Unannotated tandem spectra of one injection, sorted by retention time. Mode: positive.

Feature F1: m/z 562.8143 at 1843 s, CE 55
109.569 100
167.329 94
71.104 92
106.009 80
55.035 73

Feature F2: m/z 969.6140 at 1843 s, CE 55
529.652 100
96.677 93
603.173 85
255.266 75
272.588 75
164.363 74

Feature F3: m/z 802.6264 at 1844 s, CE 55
616.704 100
362.835 90
163.024 89
285.270 85
303.795 84
306.254 84
310.901 80
309.688 75
61.992 67
58.890 67

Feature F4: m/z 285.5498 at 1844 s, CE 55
170.894 100
94.438 84
138.346 82
170.395 81
133.752 81
73.303 70

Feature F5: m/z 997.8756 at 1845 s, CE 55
971.008 100
766.516 92
436.261 87
77.440 65

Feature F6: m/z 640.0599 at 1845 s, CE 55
446.592 100
66.224 89

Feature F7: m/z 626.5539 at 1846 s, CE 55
575.972 100
94.911 96
375.456 89
171.106 86
188.008 85
104.892 78
99.851 78

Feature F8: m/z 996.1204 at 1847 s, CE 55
820.108 100
518.391 95
107.109 91
941.488 89
306.710 82

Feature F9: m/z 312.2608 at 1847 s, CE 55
122.883 100
239.275 97
101.913 95
88.930 87

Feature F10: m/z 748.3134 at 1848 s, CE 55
534.497 100
97.950 90
330.056 89
703.842 84
378.844 83
532.020 81
52.038 67

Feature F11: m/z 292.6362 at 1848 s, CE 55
50.147 100
209.635 95
72.009 86
75.408 86
119.730 86
105.138 86
70.219 85
74.259 84
68.153 82
56.509 75

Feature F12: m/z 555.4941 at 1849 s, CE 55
86.864 100
361.381 93
256.100 86
50.012 81

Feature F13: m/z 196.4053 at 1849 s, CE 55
79.625 100
66.833 97
116.317 92
70.739 91
52.031 87
64.044 87
71.445 82
65.968 80

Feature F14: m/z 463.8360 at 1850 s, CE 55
183.205 100
93.121 98
142.083 91
220.046 87
61.951 81
74.975 80

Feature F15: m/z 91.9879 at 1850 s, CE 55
83.108 100
79.101 97
62.054 93
85.093 92
58.030 91
64.095 87
53.973 86
65.092 85
66.073 84
62.019 79
51.000 79
54.032 76
67.885 74
56.013 73
50.019 73
51.045 68

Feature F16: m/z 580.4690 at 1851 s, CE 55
84.774 100
117.082 94
72.594 91
64.979 90
72.396 90
183.679 87
195.168 87
125.558 85
88.392 85
57.700 84
223.530 81
78.541 75
52.455 68

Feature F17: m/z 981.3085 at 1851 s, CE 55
511.306 100
424.359 85
315.295 84
304.993 79
187.814 78
195.191 74
250.164 71

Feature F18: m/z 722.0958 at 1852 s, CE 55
720.196 100
572.693 91
131.065 81
270.778 77

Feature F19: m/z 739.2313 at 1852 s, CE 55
144.091 100
282.364 100
314.722 90
341.984 89
82.571 83
78.556 81
117.195 80

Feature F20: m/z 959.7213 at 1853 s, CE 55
402.261 100
727.665 91
819.221 84
263.999 77
681.018 76
152.080 74

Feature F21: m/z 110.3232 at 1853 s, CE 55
102.835 100
96.668 86
55.317 85
63.134 82
82.221 79
63.466 77
55.373 76

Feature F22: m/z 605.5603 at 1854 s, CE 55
531.844 100
132.588 98
112.405 98
474.424 97
179.288 95
390.512 92
152.324 87
80.534 83
154.037 83
81.164 82
50.716 66

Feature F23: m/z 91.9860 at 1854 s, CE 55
62.424 100
53.920 98
50.880 97
50.689 96

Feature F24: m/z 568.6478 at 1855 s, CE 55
321.923 100
389.768 98
367.111 95
208.186 87
146.010 77

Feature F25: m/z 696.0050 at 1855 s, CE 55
483.685 100
147.093 99
224.032 87
194.231 85

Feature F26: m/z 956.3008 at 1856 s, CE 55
85.037 100
559.048 99
261.832 95
127.967 93
69.043 84
167.050 81
99.012 79

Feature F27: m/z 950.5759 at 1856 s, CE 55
95.050 100
88.653 100
82.289 93
102.049 93
82.558 89
66.727 79
66.730 79

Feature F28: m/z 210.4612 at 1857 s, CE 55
141.474 100
130.947 95
81.457 92
62.580 92
82.045 88
67.173 83

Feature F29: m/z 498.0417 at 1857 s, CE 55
395.034 100
106.207 99
94.641 92
76.005 91
109.597 90
98.640 89
55.250 87
91.624 83
85.379 82
50.108 81
68.033 80
82.572 79
83.388 79

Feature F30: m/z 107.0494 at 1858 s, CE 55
86.850 100
75.849 94
97.257 91
101.711 86
85.677 84
51.895 82
85.198 79
55.462 76
65.915 76
74.464 71

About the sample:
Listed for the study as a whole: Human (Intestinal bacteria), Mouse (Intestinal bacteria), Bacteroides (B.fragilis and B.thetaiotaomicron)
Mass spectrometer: Thermo Q-Exactive HF
Preparation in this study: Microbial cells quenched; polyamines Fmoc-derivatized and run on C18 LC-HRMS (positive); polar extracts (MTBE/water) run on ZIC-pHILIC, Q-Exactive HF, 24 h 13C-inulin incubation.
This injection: method: Fmoc-derivatization-LC-HRMS; material: microbial cells; treatment: 13C-labelled inulin tracer; time: 24 h
Dataset: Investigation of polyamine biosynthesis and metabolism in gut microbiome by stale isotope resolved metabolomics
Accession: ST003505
